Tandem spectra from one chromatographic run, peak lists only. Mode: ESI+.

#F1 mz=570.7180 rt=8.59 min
m/z	81.0318	90.9777	117.0939	175.1389	184.8883	191.0101	215.1481	244.1606	248.1594	248.8297	279.1851	293.9320	336.9384	409.2753	564.0483	567.5750	568.5630	570.7184
int	17	7	8	12	9	12	9	7	8	6	6	6	8	10	8	6	6	100

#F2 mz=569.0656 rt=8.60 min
m/z	99.0821	117.0888	157.1053	158.9635	159.1345	184.8866	185.0113	200.9498	226.7697	226.9553	244.1702	313.2145	331.2182	337.1011	362.9178	429.2861	430.9094	567.3665
int	30	94	28	100	32	54	35	28	29	50	40	38	50	47	40	37	31	34

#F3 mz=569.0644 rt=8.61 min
m/z	81.0326	117.0897	171.1148	186.1286	226.9574	242.8281	244.1698	302.2006	337.1015	380.2399	398.1982	424.7407	458.3037	467.0167	473.3656	525.3671	566.3329	566.8698
int	47	33	28	100	41	27	27	26	35	26	54	37	31	28	33	26	29	57

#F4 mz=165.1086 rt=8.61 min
m/z	83.0563	84.0422	96.0538	104.9869	107.0596	121.0761	122.0591	123.0910	124.0857	125.0876	134.9841	150.0786	163.1004	165.1118
int	4	6	5	5	17	7	4	4	100	7	5	5	5	64

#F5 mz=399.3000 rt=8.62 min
m/z	139.0994	154.9617	170.0679	182.8984	185.8891	191.0155	210.9162	226.9471	235.1189	247.9362	284.8088	311.2866	337.1028	352.7029	362.3163	368.9952	371.1007	378.0014
int	58	54	58	50	38	48	44	100	44	64	58	44	50	62	42	56	50	48

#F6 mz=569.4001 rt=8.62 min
m/z	117.0900	157.1129	184.8856	215.1345	226.9537	233.1810	244.1658	247.8298	273.1872	291.2025	337.1002	338.1173	352.7989	362.9023	389.1875	457.8141	553.4059	567.3512
int	100	48	39	35	67	43	35	67	50	35	83	62	35	40	35	51	41	38

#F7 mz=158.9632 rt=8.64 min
m/z	90.9767
int	100

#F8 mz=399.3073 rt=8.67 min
m/z	83.0835	140.0699	162.9067	162.9984	165.1005	167.0306	184.8894	185.8858	218.9789	232.0686	237.1033	254.9222	262.9205	290.9886	352.8062	383.9295	397.2928	399.3080
int	5	4	3	5	4	4	3	5	3	4	3	3	3	4	4	4	17	100

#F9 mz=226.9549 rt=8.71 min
m/z	82.9422	86.0567	90.9770	105.0338	115.0905	116.0502	116.9735	117.9915	123.0831	143.9588	158.0698	158.9671	172.0701	182.8913	184.0304	187.0343	202.9903	212.1232
int	8	9	100	8	11	10	7	14	13	7	7	22	7	7	6	7	6	7

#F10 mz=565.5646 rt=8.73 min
m/z	117.0929	184.8847	214.1394	228.8134	233.0255	244.1577	281.2963	282.2770	285.2471	299.3025	310.3111	311.3129	327.3336	337.1050	515.3271	562.3328	563.3904	565.5585
int	12	14	10	9	12	9	11	77	12	17	100	15	17	14	9	11	19	50

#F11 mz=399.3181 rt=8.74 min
m/z	115.1321	117.9640	123.0463	154.9667	161.0152	184.8859	190.0613	198.0073	230.2267	245.1199	245.9515	253.1427	284.8144	327.1448	331.0846	337.1082	397.1477	397.2295
int	34	32	32	34	33	100	51	36	34	49	58	36	33	34	34	62	32	45

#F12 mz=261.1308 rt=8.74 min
m/z	90.9769	91.0565	91.9779	116.9724	125.0298	147.0897	156.9629	195.9654	205.0973	215.1053	226.8977	243.0996	259.1117	259.1612	261.1330
int	15	6	5	6	6	9	6	11	8	6	6	6	6	7	100

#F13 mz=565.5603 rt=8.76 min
m/z	90.9761	108.0877	158.9641	226.9565	281.2956	282.2764	283.2881	299.3174	309.2885	309.3269	310.2581	310.3084	311.3142	327.3395	338.1087	522.8405	561.3388	563.3768
int	27	12	14	13	26	100	34	29	12	31	13	90	29	17	14	13	12	41

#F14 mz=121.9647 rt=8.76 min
m/z	91.9649	94.0671	121.9660
int	8	7	100

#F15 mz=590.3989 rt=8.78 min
m/z	81.0319	117.0898	175.1347	186.1251	215.1450	234.1946	257.1327	264.2621	273.1881	302.2060	352.9005	365.1344	582.7380	587.5475	588.3842	588.5522	588.8918	590.4026
int	9	8	7	4	8	3	3	6	5	7	4	4	4	100	4	35	9	93

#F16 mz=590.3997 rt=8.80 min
m/z	81.0326	117.0914	175.1312	186.1256	215.1474	226.9561	236.2365	244.1704	247.8489	302.1957	351.2332	447.2965	496.8669	576.5762	587.5490	588.3915	588.5493	590.3979
int	14	5	4	14	7	6	9	5	5	5	5	4	4	5	100	8	56	94

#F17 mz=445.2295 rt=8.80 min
m/z	80.0445	95.0855	137.0960	148.9312	191.0207	195.9704	219.9759	250.1169	312.0660	317.8681	389.1624	399.2329	399.3790	442.3109	443.2006	443.2644	443.3295	445.2347
int	7	7	10	7	7	7	8	8	9	10	9	8	9	12	11	33	66	100

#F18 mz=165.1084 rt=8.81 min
m/z	83.0626	85.0385	96.0574	107.0585	123.0988	124.0880	125.0844	137.1063	147.0903	148.0859
int	9	5	6	3	8	100	9	5	6	19

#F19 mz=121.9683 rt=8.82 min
m/z	121.9674	122.0713	122.0980
int	100	10	37

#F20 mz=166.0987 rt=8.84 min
m/z	83.0603	84.0439	86.0619	97.0791	109.0670	121.9708	123.0939	124.0420	124.0860	125.0767	125.0903	126.0755	127.0492	147.0829	148.0792	149.0794	151.1451	166.0970
int	4	9	2	2	2	2	2	3	88	7	10	2	2	4	3	3	2	100

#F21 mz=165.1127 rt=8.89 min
m/z	83.0391	84.0398	107.0587	108.0443	123.0905	124.0853	125.0845	126.0470	137.0753	148.0865	149.0944	163.0832	165.1110
int	7	4	4	5	5	100	5	4	4	36	16	3	73

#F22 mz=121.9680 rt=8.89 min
m/z	95.0647	105.0686	121.9657
int	3	4	100

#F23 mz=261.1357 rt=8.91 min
m/z	80.9462	106.0068	124.0883	134.9973	145.0867	175.0883	176.0946	202.0187	202.0688	215.0731	217.1221	221.0893	232.1400	238.8663	243.0799	243.0981	244.1171	251.8955
int	51	46	78	81	100	59	49	70	70	68	65	86	51	97	65	59	51	43

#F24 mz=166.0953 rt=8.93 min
m/z	83.0595	85.0416	107.0620	108.0335	108.0633	121.0810	123.0417	123.0997	124.0872	125.0688	138.0983	147.8382	148.0853	149.0895	166.0977
int	2	2	2	2	3	4	2	2	100	9	2	3	6	4	89

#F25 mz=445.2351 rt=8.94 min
m/z	90.9785	105.0004	152.9581	153.0571	184.8876	195.9680	198.0837	219.0871	226.9511	289.1113	313.8972	315.0930	327.0288	362.1956	390.1634	399.2285	443.2216	443.3357
int	7	9	8	9	23	12	7	10	9	11	8	9	8	8	9	22	14	100

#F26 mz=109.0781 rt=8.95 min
m/z	108.0757	109.0427	109.0765
int	11	5	100

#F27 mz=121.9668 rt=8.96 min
m/z	82.0649	94.0633	95.0599	119.0083	121.9647
int	8	13	12	13	100

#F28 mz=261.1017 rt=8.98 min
m/z	90.9753	122.0939	126.0270	134.0703	137.0927	138.0956	148.0069	150.0637	152.0656	161.1044	200.1192	203.0713	216.1174	218.1834	244.0777	259.1211	259.1936
int	47	26	100	29	21	23	25	23	23	18	19	16	22	33	36	19	25

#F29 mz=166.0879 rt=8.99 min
m/z	83.0568	84.0419	109.0755	122.0871	124.0637	124.0870	125.0794	125.1054	126.0934	127.0501	135.0933	148.0862	151.0044
int	2	4	3	1	2	100	9	3	2	3	1	12	1

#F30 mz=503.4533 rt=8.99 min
m/z	103.0143	120.9859	137.0950	144.0139	162.9982	165.9249	169.0289	170.0336	184.8879	252.8510	252.8759	321.8594	365.1362	437.1996	457.2770	501.3528	501.8286	503.4570
int	24	28	23	29	37	31	25	27	62	23	34	29	36	29	28	50	37	100

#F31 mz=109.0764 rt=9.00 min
m/z	108.0607	108.0825	109.0763
int	4	17	100

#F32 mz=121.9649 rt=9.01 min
m/z	97.9798	103.0937	103.9555	107.0485	121.9650
int	3	3	7	5	100

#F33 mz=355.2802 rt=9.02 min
m/z	80.9488	90.9775	158.9631	177.2243	184.8851	186.0670	216.9200	226.9467	230.1381	279.2170	303.8315	304.0749	353.0701	353.1266	353.1618	353.2560	353.3605	355.2821
int	19	10	9	5	6	6	8	11	7	6	5	6	6	13	13	7	6	100

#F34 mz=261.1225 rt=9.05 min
m/z	115.0586	135.0797	150.0993	192.0896	201.0607	202.1061	205.0789	206.1127	219.1596	259.1655
int	82	73	100	79	97	73	58	58	76	88

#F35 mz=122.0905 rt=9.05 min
m/z	82.0631	83.0596	95.0612	103.9578	105.0707	106.0708	122.0945
int	14	14	11	17	12	19	100

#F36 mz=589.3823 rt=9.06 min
m/z	117.0889	195.9699	216.9238	217.9530	226.9489	233.0320	275.0783	337.1049	368.9727	424.9870	444.2772	494.8887	501.2605	569.4973	587.3861	587.4290	587.5480	589.3804
int	5	4	4	4	3	4	4	4	3	3	5	6	3	3	5	3	100	12

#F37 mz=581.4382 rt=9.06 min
m/z	99.0399	152.9771	184.8967	200.1237	216.9189	245.2220	262.1790	283.2740	287.1419	310.2995	311.1734	323.3047	337.1042	467.9157	475.2934	579.5499	579.8879	581.4379
int	8	9	9	19	13	12	8	8	8	13	8	11	14	15	11	11	10	100

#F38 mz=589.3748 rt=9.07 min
m/z	81.0301	87.0425	152.9632	184.8878	239.0571	263.9522	310.8340	311.8396	317.8800	337.1149	358.9171	408.9407	494.9003	501.3206	565.3873	587.4272	587.5527	589.3795
int	7	7	5	4	4	5	4	4	4	6	4	4	6	4	4	6	100	23

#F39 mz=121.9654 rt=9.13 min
m/z	82.0639	121.9658
int	4	100

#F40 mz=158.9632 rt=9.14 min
m/z	86.0336	90.9769	108.9885	122.1097	145.0978	158.9621
int	4	100	5	7	4	6

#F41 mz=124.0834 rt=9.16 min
m/z	83.0592	124.0866
int	1	100

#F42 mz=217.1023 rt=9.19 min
m/z	80.9487	82.9457	90.9780	107.0574	110.0829	114.0522	135.0684	137.0820	148.9304	150.0654	173.9873	174.1097	177.1118	201.0478	201.1120	217.1054
int	28	4	22	5	3	4	8	3	4	5	3	5	6	4	5	100

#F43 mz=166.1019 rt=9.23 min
m/z	83.0605	84.0468	85.0399	107.0602	120.9520	120.9740	123.0554	124.0870	125.0830	140.0756	147.1687	148.0880	149.0740	150.0631	151.0965
int	4	4	2	4	1	4	1	100	10	1	1	4	3	1	1

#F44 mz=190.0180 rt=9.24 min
m/z	87.9765	104.0065	107.0578	120.9650	129.0207	131.0716	132.0809	133.0796	144.9985	145.0745	148.0842	149.0792	150.1003	151.1098	165.9697	173.1040	173.9855	174.0756
int	55	100	38	17	26	27	25	32	18	36	39	45	28	20	25	22	19	25

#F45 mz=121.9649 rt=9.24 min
m/z	79.0562	83.0640	106.0672	121.9645
int	6	3	5	100

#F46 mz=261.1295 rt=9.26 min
m/z	90.9771	126.0035	126.0224	162.1052	174.1023	177.1305	192.9008	204.1140	217.0954	217.9079	230.8575	244.1165	245.1631	259.1166	261.1318
int	10	6	9	5	8	5	6	5	5	4	5	6	8	6	100

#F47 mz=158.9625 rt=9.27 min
m/z	90.9770	117.9579
int	100	4

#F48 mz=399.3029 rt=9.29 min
m/z	87.9778	88.0522	95.0872	123.0389	137.1321	147.0143	196.9705	245.0837	254.0553	255.9958	312.3007	339.7216	342.1573	378.0089	397.1891	397.3004	397.3523	399.3056
int	4	4	4	4	4	3	3	5	3	3	4	4	3	5	4	10	3	100

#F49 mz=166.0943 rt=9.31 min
m/z	81.0438	84.0444	107.0622	117.1149	123.1127	123.9865	124.0417	124.0866	125.0516	125.0711	125.0888	148.0880	149.0747	150.0731	166.0978
int	1	3	5	2	2	2	3	62	3	8	8	4	4	2	100

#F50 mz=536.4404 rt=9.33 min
m/z	129.0726	145.1007	147.1136	169.1002	173.1339	177.1654	187.1527	199.1469	203.1793	209.1052	226.9499	267.2066	282.2667	338.2910	429.3603	444.3779	445.3756	536.4401
int	10	15	11	10	12	23	10	11	20	12	16	10	14	13	11	61	24	100

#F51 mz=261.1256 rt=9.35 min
m/z	90.9781	124.0838	126.0273	138.0806	148.0107	150.1055	161.0790	163.0748	173.0756	191.9742	215.9998	216.0358
int	39	75	100	44	70	32	42	46	47	37	39	44

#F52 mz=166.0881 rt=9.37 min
m/z	106.0684	107.0591	109.0797	118.1291	121.0508	124.0866	125.0785	148.0849	149.0732	149.0890	150.0609
int	2	6	2	2	3	100	6	8	3	4	3

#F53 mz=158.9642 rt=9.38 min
m/z	90.9774	91.0065	91.9793	156.0643	158.9603
int	100	8	4	4	6

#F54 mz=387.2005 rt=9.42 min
m/z	113.1522	165.0843	183.0573	192.0256	206.1246	219.0607	233.0248	250.0557	255.1285	262.1120	320.9635	339.3508	341.0262	341.1920	342.1924	385.1761	385.2556	387.1954
int	10	8	7	8	7	8	8	10	8	8	7	8	9	19	9	10	42	100

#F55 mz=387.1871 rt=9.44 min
m/z	82.9439	104.9998	148.9358	165.0486	167.0705	191.0137	202.0296	216.9212	252.8785	255.1172	284.8179	295.1118	320.8628	341.1912	371.2155	385.1797	385.2559	385.2876
int	33	18	20	24	22	41	18	80	23	37	27	20	36	38	18	47	100	94

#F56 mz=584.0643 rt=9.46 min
m/z	80.9468	81.0296	123.0752	157.9968	164.1089	226.9522	236.9659	241.8252	263.9478	277.1387	293.1111	323.1505	337.0974	391.9019	399.9321	538.3837	582.3611	584.0644
int	10	8	8	10	13	12	8	8	11	10	9	9	12	8	25	8	100	27

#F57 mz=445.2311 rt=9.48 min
m/z	123.1118	177.0104	179.0676	187.0472	193.9913	197.0858	213.9709	233.0864	255.1387	269.1096	315.0895	316.0851	331.9459	399.2408	443.2340	443.2599	443.3332	445.2369
int	4	5	11	5	4	6	5	5	4	5	6	5	13	10	9	8	37	100

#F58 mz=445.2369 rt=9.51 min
m/z	87.9724	168.0340	177.9749	179.0689	181.0819	184.8867	259.0338	315.0928	334.1062	341.2022	343.1707	389.1666	442.3188	443.1953	443.2324	443.3026	443.3379	445.2369
int	6	5	5	12	6	5	8	9	5	5	5	6	9	5	6	18	47	100

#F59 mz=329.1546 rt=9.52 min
m/z	90.9755	105.0361	112.0150	124.0867	137.0466	149.0578	158.9608	162.9971	169.0325	183.0597	207.1192	208.1114	229.1021	280.9483	285.7455	311.2790	327.1848	329.1567
int	17	6	4	7	8	23	7	5	5	4	8	4	4	4	5	5	6	100

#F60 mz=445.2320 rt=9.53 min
m/z	90.9774	107.9643	177.0281	179.0673	263.9619	277.1343	287.1289	315.0956	371.2368	379.1419	389.1679	399.2216	400.2291	442.3505	443.2231	443.2542	443.3381	445.2377
int	9	5	4	7	4	5	4	8	4	4	7	4	4	4	6	8	62	100

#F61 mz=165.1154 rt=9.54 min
m/z	80.9479	83.0588	97.0754	107.0585	108.0656	115.9530	118.9690	122.0728	123.0908	124.0872	125.0716	137.0685	137.1049	148.0644	148.0861	149.0642	150.0628	157.1148
int	3	13	3	2	2	4	3	3	5	100	10	2	3	2	11	2	2	4

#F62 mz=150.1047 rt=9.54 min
m/z	91.0525	93.0438	109.0774	114.0910	116.9623	122.0866	123.0918	130.0596	133.0792	134.0669	148.0813	150.1013
int	6	5	5	7	9	6	11	8	7	7	5	100

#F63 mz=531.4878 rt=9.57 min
m/z	90.9758	152.1281	158.9652	173.1322	189.1659	195.9276	195.9703	216.9280	226.9490	228.8126	255.2019	258.9989	265.1373	275.1754	478.3008	529.2530	529.5274	531.4860
int	13	5	11	7	5	4	9	10	21	4	4	6	4	4	4	5	5	100

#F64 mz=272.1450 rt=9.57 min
m/z	133.0636	134.9934	147.0910	149.0838	157.0657	171.0776	172.0777	176.0694	203.0673	204.0575	213.1145	215.0961	230.1384	231.1280	253.1424	254.2437	255.0914	270.2723
int	17	19	40	18	27	17	22	17	17	45	21	25	100	51	19	22	18	35

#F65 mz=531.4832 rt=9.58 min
m/z	80.9487	90.9753	93.0352	101.0723	113.1391	158.9666	166.0670	195.9693	226.9499	263.9602	390.8907	394.2321	409.1786	436.9320	487.2666	511.0258	529.3188	531.4865
int	2	6	2	3	2	2	2	2	19	2	2	2	2	3	2	2	2	100

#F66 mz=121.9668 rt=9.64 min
m/z	79.0560	82.0536	83.0640	95.0568	98.9475	107.0626	121.9659
int	3	4	4	3	4	6	100

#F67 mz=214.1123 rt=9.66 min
m/z	90.9766	137.1086	155.0822	159.0780	162.0009	164.9919	173.0935	174.0989	186.0949	197.0783	198.1005
int	30	36	45	36	55	27	100	33	28	47	38

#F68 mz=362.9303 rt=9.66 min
m/z	90.9761	113.1341	126.0274	147.9771	158.9647	164.0764	217.0810	226.9506	227.9459	228.0703	243.1000	249.1051	263.1307	296.0609	361.0570	361.1459	361.1731	361.2201
int	46	5	5	5	41	5	10	100	4	5	5	4	6	5	5	10	8	14

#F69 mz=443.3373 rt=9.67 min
m/z	90.9773	158.9641	177.0258	179.0682	193.0137	195.9734	209.0724	233.0238	288.9545	304.9789	309.0002	315.0962	341.0077	343.1703	389.1804	399.2356	441.2067	443.3331
int	10	8	7	9	7	10	8	13	8	12	9	11	9	8	13	9	13	100

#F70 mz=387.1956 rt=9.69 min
m/z	80.9456	101.0709	107.9630	119.9839	155.0910	182.0878	185.0109	191.0772	210.0185	216.9243	236.9210	252.0193	257.9979	304.1097	384.2674	385.2572	385.2874	387.1990
int	4	5	4	4	4	3	3	4	4	7	4	4	4	4	4	16	13	100

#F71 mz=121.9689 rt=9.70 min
m/z	83.0610	107.0581	121.9656
int	2	4	100

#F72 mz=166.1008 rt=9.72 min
m/z	81.0436	82.9358	83.0580	84.0428	107.0609	108.0724	123.0734	123.9362	124.0622	124.0871	125.0829	126.0602	126.0971	135.0925	148.0874	166.0968
int	2	1	4	2	5	1	3	2	3	76	10	1	3	2	7	100

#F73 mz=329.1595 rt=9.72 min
m/z	87.9799	90.9759	123.0810	124.0872	137.0544	149.0619	158.9622	160.9699	200.8642	207.1200	255.1237	263.8878	275.0853	284.1843	327.1375	327.1842	327.2454	329.1575
int	8	34	7	9	8	22	15	11	7	17	9	10	7	10	8	16	10	100

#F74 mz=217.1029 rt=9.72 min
m/z	80.9478	90.9544	90.9762	126.0624	148.9336	158.0834	176.0727	217.1043
int	33	3	26	3	7	3	3	100

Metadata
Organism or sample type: Homo sapiens
Acquired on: impact
This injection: method: C18 reverse phase, ESI positive, Maxis Impact HD; time: day 24; extract: ethanol-water (9:1); material: feces; clinical group: healthy
Title: Malawi Legume Study
